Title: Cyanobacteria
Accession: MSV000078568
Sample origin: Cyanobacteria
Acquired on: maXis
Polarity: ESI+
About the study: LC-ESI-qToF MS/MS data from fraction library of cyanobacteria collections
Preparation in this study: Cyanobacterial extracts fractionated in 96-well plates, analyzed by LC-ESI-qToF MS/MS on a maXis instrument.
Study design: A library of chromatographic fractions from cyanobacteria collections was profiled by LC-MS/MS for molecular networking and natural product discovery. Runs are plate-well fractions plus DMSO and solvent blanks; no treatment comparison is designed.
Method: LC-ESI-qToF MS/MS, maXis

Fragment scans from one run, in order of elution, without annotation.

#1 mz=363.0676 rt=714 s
       m/e       Int.
---------------------
   90.9731         62
  122.1022         59
  150.0233         41
  156.9051         40
  156.9827         53
  158.9623        787
  159.9722         65
  161.0174         57
  182.9960         62
  205.1187         43
  226.9499        999
  227.9652         53
  292.9629         52
  295.2254         53
  299.8995         70
  321.1468         50
  325.1316         45
  335.1864         57
  360.8971         52
  361.2086         82
  361.2442         53

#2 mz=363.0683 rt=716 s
       m/e       Int.
---------------------
   90.9785         44
  158.9635        642
  159.0165         49
  159.1420         49
  208.0793         54
  226.9513        999
  228.9530         57
  233.8619         40
  286.9861         43
  322.2501         48
  360.2202         51
  360.3093         40
  360.3611         46
  361.1153         62
  361.1488         50
  361.2333        122

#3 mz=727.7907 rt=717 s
       m/e       Int.
---------------------
  146.1132        100
  187.0047         98
  194.1355         89
  209.0362        121
  218.1323        115
  226.9535        100
  252.8732         91
  315.1950        193
  330.2543         91
  363.2036         98
  367.1964         96
  385.2398         85
  445.2107         98
  498.8983         85
  499.3561         98
  537.2589        100
  596.4206         94
  685.4362        999
  685.5197         98
  686.3296         87
  686.4377        487
  687.4315        266
  688.4895        108
  724.6533        136
  724.9500        117
  725.0082         87
  725.5350        102
  725.6115        183

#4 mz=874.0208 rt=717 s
       m/e       Int.
---------------------
  181.0443        356
  226.9501        843
  227.9536        414
  293.2066        292
  377.2692        429
  391.2535        643
  406.3050        312
  430.9120        609
  449.2906        477
  463.2828        482
  480.5363        326
  503.2902        336
  505.3621        356
  547.3699        302
  562.3831        331
  575.3993        429
  585.4502        292
  603.4223        424
  617.4234        297
  660.4829        351
  673.4958        321
  759.5681        341
  798.5986        302
  853.6412        341
  855.6481        643
  869.5399        385
  871.6586        999
  872.5174        351

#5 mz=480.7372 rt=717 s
       m/e       Int.
---------------------
  188.1302        648
  243.9309        771
  244.2915        648
  256.2664        771
  256.3008        806
  270.3123        841
  284.3393        824
  318.9153        719
  338.8216        736
  368.8875        719
  372.1777        753
  375.0779        876
  435.3943        613
  437.7933        701
  441.2949        719
  448.2050        631
  453.3297        771
  462.9810        893
  478.5364        999

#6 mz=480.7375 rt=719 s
       m/e       Int.
---------------------
  228.2684        959
  242.2858        839
  256.2556        839
  268.3009        699
  270.3157        899
  309.1260        999
  311.2217        879
  319.6575        999
  343.1225        639
  371.1639        819
  373.2332        759
  379.1885        919
  388.2353        719
  391.3187        799
  410.9014        819
  441.3012        919
  442.9366        939
  465.3934        899
  478.2694        659
  478.5295        879
  479.1694        539
  479.2320        819
  480.7400        799

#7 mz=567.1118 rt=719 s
       m/e       Int.
---------------------
  135.0079        111
  155.0711        102
  156.1435         96
  158.9608        321
  178.9910        100
  226.9513        741
  228.9485        238
  235.1349        111
  237.1838        111
  245.1531        102
  282.2686        118
  292.9557         98
  293.2044        102
  294.7055        100
  294.9400        397
  326.8593         98
  360.9042        100
  362.9232        999
  363.9339        131
  408.3883        113
  429.3604        105
  430.9112        371
  461.9399        109
  467.5337        183
  498.9089        113
  565.3206        102
  565.5004        116
  565.5692         96

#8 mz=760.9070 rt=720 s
       m/e       Int.
---------------------
  158.9590        113
  226.9462        312
  236.1456        452
  294.9338        148
  355.2608        148
  388.2424        111
  391.2751        133
  430.9171        152
  433.2979        120
  456.3590        197
  474.3761        278
  481.3097        105
  482.3833        120
  500.3864        255
  504.3695        180
  522.3762        999
  523.3771        374
  523.5903        180
  524.3806        107
  611.8532        103
  673.5285        496
  674.5390        150
  686.5774        158
  687.5629        105
  727.5096        137
  727.9998        201
  757.5588        135
  758.6011        124

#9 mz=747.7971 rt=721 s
       m/e       Int.
---------------------
  106.9501        222
  171.1061        244
  205.0837        364
  242.2791        222
  251.0904        999
  252.8865        200
  253.1017        262
  315.1953        333
  435.3258        218
  461.3532        324
  463.2198        395
  468.3592        200
  494.5620        200
  495.5663        289
  505.3434        235
  553.3754        204
  635.3624        364
  672.5760        213
  678.5931        724
  679.5947        515
  687.4637        213
  709.3725        271
  710.3859        240
  711.3627        271
  712.4052        218
  744.5300        515
  744.8281        524
  745.8399        320

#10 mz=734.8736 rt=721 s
       m/e       Int.
---------------------
  158.9630        332
  218.1224        174
  226.9476        999
  236.1475        194
  294.9407        174
  295.2586        178
  329.1831        174
  329.2409        197
  352.2090        201
  362.9247        194
  386.0224        182
  430.9117        300
  457.3741        213
  474.3690        403
  475.3849        233
  494.5568        178
  498.8938        178
  500.3911        857
  501.3967        316
  501.4592        197
  647.5176        466
  648.5273        249
  679.5141        225
  699.4891        201
  730.5453        182
  731.3127        190
  731.5008        233
  732.5604        178

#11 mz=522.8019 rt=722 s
       m/e       Int.
---------------------
  254.2815        173
  265.1780        191
  268.2881        155
  270.3137        775
  271.3212        144
  273.1468        148
  294.3200        173
  300.2899        177
  317.9205        169
  319.9070        155
  321.8639        148
  323.0431        155
  324.3570        148
  330.8506        148
  337.8950        162
  388.8461        155
  392.9944        151
  440.7746        148
  453.1696        151
  455.2587        184
  477.4174        166
  479.5459        144
  482.2819        191
  486.2712        159
  512.9690        155
  519.3511        206
  520.2805        191
  520.5833        999

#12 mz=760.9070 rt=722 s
       m/e       Int.
---------------------
  121.0972         79
  236.1464        418
  237.1487        164
  355.2590        191
  369.2992        122
  391.2812        127
  423.2147         80
  447.3480         86
  456.3623        100
  474.3754        273
  490.8851         85
  500.3893        117
  522.3767        999
  522.5930        100
  523.3799        208
  604.4062         86
  673.5380        315
  674.5411        170
  675.5371         90
  686.5678         96
  692.5668         83
  727.5129        147
  728.5375        128
  757.0338        113
  757.5223        124
  757.5957         86
  757.6460        106
  758.6547         94

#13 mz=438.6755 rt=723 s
       m/e       Int.
---------------------
   80.8820        677
  193.0838        551
  214.2561        999
  215.0549        471
  215.2549        390
  242.2883        597
  243.2793        516
  291.1719        413
  301.1677        413
  371.1656        459
  392.3414        551
  396.4178        390
  430.8111        459
  432.7834        413

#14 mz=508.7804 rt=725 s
       m/e       Int.
---------------------
  205.1612        564
  219.8662        461
  226.9550        628
  254.2845        794
  256.3047        679
  259.1241        717
  270.3176        525
  284.3285        538
  285.3292        564
  312.3250        538
  320.2306        461
  343.7983        461
  349.1839        602
  371.1610        448
  374.2450        538
  377.0836        525
  437.2420        410
  439.1493        999
  441.2924        500
  464.5117        359
  469.7954        474
  491.4447        487
  492.5261        602
  505.7830        679
  507.1891        461
  507.2519        500

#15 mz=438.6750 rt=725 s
       m/e       Int.
---------------------
  102.0925        859
  167.0108        666
  186.8899        894
  226.9446        859
  242.2859        631
  268.3042        999
  269.8841        684
  371.1646        631
  371.4132        736
  372.1080        508
  372.1844        543
  430.6520        614
  436.1913        491
  436.5357        894

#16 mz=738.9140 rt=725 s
       m/e       Int.
---------------------
  105.8645        168
  226.9524        742
  236.1462        714
  237.1512        168
  245.1251        203
  265.9666        195
  338.2130        242
  362.9259        230
  365.2000        179
  375.2349        179
  389.1377        187
  419.1998        234
  459.4445        211
  474.3770        999
  475.3799        347
  482.3912        390
  500.3949        866
  501.3951        258
  502.4240        172
  526.2540        195
  566.9020        172
  630.4040        242
  631.4213        187
  648.5076        172
  658.4914        176
  735.4896        515
  735.6086        179
  736.4851        429

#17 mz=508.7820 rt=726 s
       m/e       Int.
---------------------
  126.9737        656
  139.1123        557
  174.0495        685
  236.2097        571
  242.2822        671
  256.2579        542
  256.3005        628
  266.2800        600
  270.3160        656
  277.1297        628
  282.3114        643
  284.3311        628
  371.1669        700
  372.1682        571
  373.1554        614
  382.9672        814
  435.2219        542
  438.2389        757
  439.1411        557
  464.3241        685
  490.4030        700
  490.5352        928
  493.5190        571
  505.0928        600
  506.3189        628
  506.3950        528
  506.5137        999
  506.5601        528

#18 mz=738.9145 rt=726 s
       m/e       Int.
---------------------
  158.9619        333
  191.1049        204
  226.9494        725
  236.1485        999
  237.1485        341
  257.2498        180
  273.1919        223
  288.1218        172
  304.1599        208
  355.2590        168
  363.9340        172
  394.3275        278
  425.2009        231
  430.9137        219
  456.3616        266
  469.9230        219
  474.3766        662
  475.3808        333
  476.3859        176
  482.3801        337
  483.3914        184
  489.1787        192
  500.3925        925
  501.3973        247
  502.3926        255
  669.9722        192
  735.4985        282
  736.4785        455

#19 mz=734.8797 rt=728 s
       m/e       Int.
---------------------
  144.1040        116
  158.9640        308
  162.1130        124
  179.1028        165
  184.0957        138
  188.9301        149
  226.9496        999
  236.1502        194
  262.1050        119
  294.9276        122
  313.2011        132
  362.9254        297
  422.3508        151
  430.9151        635
  431.9081        194
  446.8524        119
  456.3647        259
  474.3748        502
  474.4229        132
  474.4648        132
  475.3804        197
  482.3837        189
  494.5568        170
  498.8945        186
  500.3943        556
  632.5366        146
  732.4930        189
  732.8405        167

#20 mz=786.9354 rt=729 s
       m/e       Int.
---------------------
  130.1117        186
  227.0048        399
  236.2063        524
  242.9790        178
  294.1720        182
  352.8849        197
  355.3754        213
  363.0155        349
  431.0211        289
  447.0293        201
  500.5135        209
  504.4838        289
  522.5061        999
  523.5102        213
  588.6077        186
  649.6584        315
  695.6951        338
  696.6905        483
  697.6927        266
  699.7277        262
  718.6099        197
  782.7729        190
  783.1964        182
  783.7799        445
  783.9080        186
  784.7681        178
  784.8086        524
  784.9266        243

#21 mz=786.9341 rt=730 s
       m/e       Int.
---------------------
  144.1688        209
  146.1929        214
  213.0752        227
  227.0612        563
  236.2354        218
  236.2632        309
  243.0353        232
  391.4647        214
  441.5032        232
  489.5699        204
  504.6160        241
  510.8289        218
  522.6252        849
  523.6315        314
  524.6312        322
  535.5064        227
  650.8108        214
  695.8641        214
  696.8591        381
  697.8688        227
  698.8513        223
  699.8954        350
  710.9158        277
  712.9238        268
  756.8958        354
  782.9574        277
  783.9672        999
  784.9786        241

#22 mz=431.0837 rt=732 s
       m/e       Int.
---------------------
   90.9976         41
  121.0126         44
  149.0593         54
  157.0231         48
  158.9995        135
  227.0050        999
  228.0062        115
  229.0135         46
  231.1564         63
  290.2536         46
  293.0439         65
  295.0092        114
  307.2305         49
  311.3662         73
  320.9533         49
  355.2898         54
  363.0205        161
  363.7726         49
  371.3116         44
  412.3498         59
  428.3376         67
  428.4136         67
  429.4295        146
  429.4728         45

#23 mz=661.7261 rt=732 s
       m/e       Int.
---------------------
  157.1354        223
  158.9989        246
  179.1113        210
  184.9379        201
  189.9897        214
  207.1149        274
  225.1326        324
  234.1768        205
  247.1267        223
  305.1967        214
  305.2315        324
  320.9391        210
  353.9369        201
  363.0138        374
  378.3432        214
  392.2691        201
  402.0314        205
  419.2974        201
  507.4601        205
  523.0993        251
  524.9581        210
  525.5419        223
  549.4733        899
  550.4686        388
  591.6360        999
  591.8871        201
  592.6390        588
  596.5297        205

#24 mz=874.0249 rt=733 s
       m/e       Int.
---------------------
  226.9498        228
  227.9622        151
  291.1955        230
  337.1017        170
  362.9288        194
  364.9799        117
  430.9138        198
  449.2800        139
  461.3588        124
  491.3357        115
  498.8974        136
  515.3308        139
  531.3768        175
  573.3801        124
  583.4428        128
  585.4562        145
  587.4645        113
  599.4185        141
  645.4647        185
  657.4746        138
  659.4877        198
  673.5021        113
  699.5176        124
  702.8630        151
  761.5798        121
  771.5759        364
  772.5809        360
  871.6632        999

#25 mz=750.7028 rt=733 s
       m/e       Int.
---------------------
  693.3483         42
  694.3605         61
  709.3848        999
  710.3854        457
  711.3824        653
  712.3843        253
  713.3942         73
  746.8386         52
  747.5867         50
  747.8575         54
  748.5031         66

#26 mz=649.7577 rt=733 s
       m/e       Int.
---------------------
  115.9931        224
  128.1135        308
  138.0282        257
  165.0879        238
  181.0443        229
  211.0560        481
  226.9509        233
  242.9310        289
  263.1664        233
  282.3232        215
  315.1273        252
  321.2288        243
  332.2275        210
  337.1967        252
  361.3584        224
  362.9223        243
  380.9021        219
  394.2646        210
  407.2863        528
  435.3354        215
  477.3609        289
  495.3600        224
  507.3618        275
  547.3998        658
  548.3985        224
  590.4766        285
  647.3914        331
  647.4354        999

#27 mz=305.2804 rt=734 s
       m/e       Int.
---------------------
  135.0659        596
  149.1350        612
  226.9508        999
  239.1340        564
  267.0055        838
  303.1034        725
  303.1524        564

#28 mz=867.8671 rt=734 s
       m/e       Int.
---------------------
  173.0984        293
  181.0523        310
  226.9497        451
  294.9382        542
  355.2603        305
  390.2261        361
  449.2857        310
  461.2588        401
  473.3224        322
  475.3406        367
  491.3376        372
  498.9170        293
  517.3500        355
  563.4590        406
  568.6996        367
  583.2565        339
  585.4589        734
  611.2830        542
  644.4463        468
  657.4698        717
  685.5007        547
  727.5422        734
  769.5562        401
  771.5813        474
  783.5731        293
  830.2875        463
  865.5125        999
  865.5968        423

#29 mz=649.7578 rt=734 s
       m/e       Int.
---------------------
  137.0292        367
  158.9630        319
  198.0527        313
  211.0575        975
  216.9254        295
  225.0725        301
  226.9503        999
  295.1487        452
  304.2090        301
  309.1665        343
  351.2169        482
  407.2732        542
  408.2820        325
  430.9160        427
  435.3019        548
  477.3542        500
  478.3612        301
  506.8752        301
  507.3613        475
  512.8240        331
  521.3943        301
  547.3979        872
  548.3893        319
  631.4838        373
  634.8720        337
  646.5035        403
  647.4307        475
  647.5381        475

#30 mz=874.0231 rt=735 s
       m/e       Int.
---------------------
  158.9664        362
  226.9504        553
  265.1443        241
  291.1871        225
  292.1966        230
  311.9311        182
  377.2574        202
  391.2361        219
  407.2629        289
  451.2969        194
  461.2473        233
  477.2822        225
  491.3253        247
  491.3705        213
  498.9014        194
  533.3820        216
  585.4437        298
  586.4548        188
  587.4029        227
  587.4590        199
  645.4800        185
  657.4619        191
  659.4915        275
  671.4773        213
  771.5769        539
  772.5777        390
  855.6577        216
  871.6602        999

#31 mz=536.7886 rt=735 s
       m/e       Int.
---------------------
  226.9519        431
  240.2766        460
  254.2875        558
  265.2521        490
  265.9332        480
  265.9560        470
  271.3176        431
  282.2819        382
  284.1706        480
  284.2948        813
  285.3055        999
  304.7333        362
  325.3248        401
  338.3775        460
  340.3533        362
  353.3906        352
  355.2595        901
  356.2601        392
  363.8056        431
  372.1687        352
  394.4112        411
  401.9315        627
  417.8928        401
  441.2921        460
  454.1844        352
  471.8071        401
  531.4429        529
  534.4058        421

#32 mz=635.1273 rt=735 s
       m/e       Int.
---------------------
  158.9641        485
  159.9684        183
  179.1027         96
  218.9082        119
  219.0819        101
  226.9528        503
  261.1362        119
  279.1247         98
  299.2008         98
  299.2559        117
  304.9174        133
  323.1871        107
  325.2494        114
  362.9257        999
  363.9369         98
  366.9740        103
  368.1949        105
  409.2894        105
  423.3245        130
  430.9127        396
  482.5287        149
  566.8826        165
  569.3203        140
  621.4503         98
  632.5247        101
  632.6465         96
  633.4192        112
  633.4996        235

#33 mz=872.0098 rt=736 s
       m/e       Int.
---------------------
  181.0498        274
  226.9502        823
  291.1942        398
  377.2607        500
  389.2225        240
  449.2832        379
  461.3579        458
  491.3353        282
  503.2963        237
  518.3602        252
  534.3880        267
  566.8835        252
  573.4145        308
  585.4509        372
  587.4685        537
  588.4609        248
  591.4998        270
  601.4506        289
  657.4689        361
  658.4743        409
  699.5235        259
  727.5471        255
  730.5658        263
  771.5773        999
  772.5793        515
  830.2806        248
  832.2761        368
  868.5508        458

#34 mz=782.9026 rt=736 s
       m/e       Int.
---------------------
  119.0884        131
  122.0944        367
  211.0624        161
  226.9502        244
  236.1458        113
  371.2549        121
  391.2850        352
  419.3412        128
  454.4082        121
  468.3545        115
  482.3827        181
  494.5846        113
  504.3743        241
  522.3855        472
  523.3806        115
  649.5027        226
  650.4057        123
  667.8156        115
  685.4405        138
  695.5207        999
  696.5286        354
  697.5368        128
  699.5429        153
  700.5573        128
  708.5619        128
  779.5115        148
  780.5626        206
  780.6481        216

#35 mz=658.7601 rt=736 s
       m/e       Int.
---------------------
  122.0974        229
  152.1139        142
  179.0687        248
  189.0514        237
  207.0632        354
  225.0746        999
  226.0758        150
  259.1970        144
  295.1524        147
  377.1864        218
  429.3427        150
  437.2166        248
  447.3478        144
  456.8232        142
  489.3208        400
  490.2529        152
  490.3190        182
  491.3241        191
  546.3816        229
  549.3400        319
  550.3448        248
  591.4922        779
  592.5037        237
  593.5111        152
  601.4409        468
  602.4542        283
  604.0468        150
  656.5500        465

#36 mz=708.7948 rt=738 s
       m/e       Int.
---------------------
  327.0721         53
  439.1985        210
  440.2034         79
  474.3736         70
  495.2627        999
  496.2653        374
  497.2700        101
  551.3242        581
  552.3275        290
  553.3303         67
  607.3885        157
  608.3933         88
  609.3947         41
  663.4496        657
  664.4542        351
  665.4573         74
  666.4604         44
  682.5313         51
  706.5560         79

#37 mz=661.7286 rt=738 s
       m/e       Int.
---------------------
  180.0798        161
  207.0645        285
  209.0394        167
  215.1802        161
  225.0754        689
  226.9444        237
  377.1942        221
  383.1386        237
  439.2017        433
  440.2082        183
  456.8293        316
  457.8347        167
  489.3134        250
  490.3165        253
  495.2585        566
  496.2653        446
  497.2668        218
  546.3709        237
  549.3437        237
  591.4897        999
  592.4894        199
  601.4425        534
  602.4375        177
  607.3788        294
  658.3770        231
  658.4936        493
  659.5036        455
  659.6083        228

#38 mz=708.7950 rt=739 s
       m/e       Int.
---------------------
  383.1372         69
  439.2008        243
  440.2058         95
  495.2641        999
  496.2664        273
  497.2677         61
  551.3249        459
  552.3317        173
  553.3289         62
  607.3870        161
  608.3912         92
  663.4502        670
  664.4539        343
  665.4582         73

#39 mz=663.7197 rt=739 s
       m/e       Int.
---------------------
  135.0410        100
  158.9613         97
  182.0984        110
  206.8095         97
  225.0902         99
  226.0825         99
  226.9509        126
  275.1762        102
  327.0714        147
  346.2523         99
  359.2199        110
  362.9219        156
  363.1802        110
  383.1361        212
  439.2010        864
  440.2061        270
  495.2644        999
  495.3336        137
  496.2617        529
  551.3302        369
  552.3089         97
  553.3187        124
  592.4996        100
  593.4965        149
  607.3856        580
  608.3939        124
  661.4604        821
  661.5134         99

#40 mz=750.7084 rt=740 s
       m/e       Int.
---------------------
  685.4335        180
  686.4366         66
  693.3462         45
  709.3804        999
  710.3831        409
  711.3798        519
  712.3821        229
  713.3843         49

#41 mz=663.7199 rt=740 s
       m/e       Int.
---------------------
  107.0853         55
  142.9348         48
  158.9621         74
  161.0668         58
  207.0651         49
  225.0760        135
  226.9478        162
  307.1009         68
  327.0793        107
  362.9235        113
  367.0667         54
  383.1424        362
  430.9122         62
  437.2102         67
  438.9303         50
  439.2021        583
  440.2041        336
  495.2654        999
  496.2689        282
  497.2644        118
  536.2942         63
  551.3270        246
  552.3260         77
  607.3889        365
  607.4622         58
  608.3918        161
  609.3922         56
  661.4719         87

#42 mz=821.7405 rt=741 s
       m/e       Int.
---------------------
  157.0809         57
  158.0627         46
  159.0675         57
  161.0437         45
  161.1056        119
  162.1118         67
  162.1298         82
  164.1385         46
  226.9477         91
  227.9632         46
  284.2054         50
  343.1207         47
  685.4346        999
  686.4382        581
  687.4357        242
  753.4255         58
  802.1718         40
  819.6373         60

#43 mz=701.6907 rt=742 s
       m/e       Int.
---------------------
  136.0317        122
  158.9635        320
  159.9676         88
  226.9505        523
  227.9582         76
  294.9359        179
  331.0729         80
  340.6821         71
  362.9288        218
  387.2301         77
  402.2727         74
  420.2125         91
  430.9160        999
  431.9164        181
  498.9028        251
  566.8878        196
  619.4694         94
  633.5096         97
  659.2998         80
  663.4549         77
  682.5399        131
  683.5325        153
  685.4313         90
  698.4807        356
  698.5960        271
  698.9818        272
  699.4962        179
  699.5889        221

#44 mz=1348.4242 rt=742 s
       m/e       Int.
---------------------
  685.4376        999
  686.4379        533
  687.4424        135

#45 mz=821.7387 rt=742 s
       m/e       Int.
---------------------
  156.1396         44
  161.1046         51
  164.1428         55
  200.1265         51
  226.9540         83
  389.3160         42
  685.4370        999
  686.4388        442
  687.4412        158
  688.4371         42

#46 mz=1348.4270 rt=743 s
       m/e       Int.
---------------------
  685.6033        999
  686.6083        532
  687.6105        124
  688.6097         44

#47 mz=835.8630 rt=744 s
       m/e       Int.
---------------------
  151.0330         93
  159.0037        165
  160.8130         99
  165.2138         97
  171.1444        101
  173.1198        999
  174.1673         91
  175.1631        148
  176.1849        155
  178.1345         93
  178.1823        111
  216.9828        109
  227.0053        725
  228.0136         91
  295.0113        134
  363.0190        247
  431.0178        155
  466.4275        101
  499.0194        113
  537.4483        154
  567.0247        400
  583.3900        134
  585.3945        130
  635.0336        126
  703.0391        315
  771.0352        138
  833.5026        109
  833.7843        220

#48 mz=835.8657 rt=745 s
       m/e       Int.
---------------------
  159.0024         68
  173.1187        999
  175.1647        116
  227.0061        417
  271.1646         82
  291.2586         51
  310.9853         53
  311.3398         70
  329.1016         57
  352.9868         55
  363.0141        196
  431.0152         93
  454.4729         55
  533.3349         59
  545.4351         53
  545.5234         53
  547.5984         62
  567.0298        250
  583.4050         57
  635.0381         80
  635.1042         54
  703.0338        174
  765.7834         55
  771.0424         73
  788.0265         58
  793.9818         55
  813.0432         59
  833.7722        214

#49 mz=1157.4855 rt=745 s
       m/e       Int.
---------------------
  199.0046         76
  227.0058        245
  234.1075         86
  295.0132         74
  306.9590         79
  352.9794         67
  376.0204         88
  428.0058         74
  431.0295        114
  463.3018         91
  479.3040         76
  494.6873        999
  495.6875        392
  496.6870        127
  497.6863         72
  499.0113        118
  555.4126         65
  592.4139         83
  613.4453         70
  617.6768         69
  625.0086         65
  635.0139         72
  685.6129         81
  687.6011         69
  861.0314         77
  876.5557         77
 1052.6445         70
 1096.8835         72

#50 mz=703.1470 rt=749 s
       m/e       Int.
---------------------
  156.9842         99
  158.9617        427
  226.9515        999
  227.9535         97
  228.9593        109
  362.9289        457
  407.2971         99
  420.2224        152
  430.9143        987
  431.9208        152
  432.9083        150
  439.2033        113
  446.2447        101
  495.2651        293
  498.9001        249
  551.3236        168
  566.8920        160
  566.9536         99
  607.3917        144
  619.4861        243
  632.5231        119
  634.8759        301
  663.4551        519
  685.4954        109
  699.6044        133
  700.6064        127
  701.4024        366
  701.5932        105

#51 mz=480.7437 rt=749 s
       m/e       Int.
---------------------
  166.0931        505
  200.9579        431
  209.0518        526
  242.2846        400
  270.3110        400
  284.2900        452
  289.1521        410
  319.1651        431
  347.1807        389
  355.2505        400
  370.9589        442
  393.3155        442
  411.1171        452
  411.2503        431
  442.2896        389
  442.3189        389
  478.2843        389
  478.5006        389
  478.5368        999
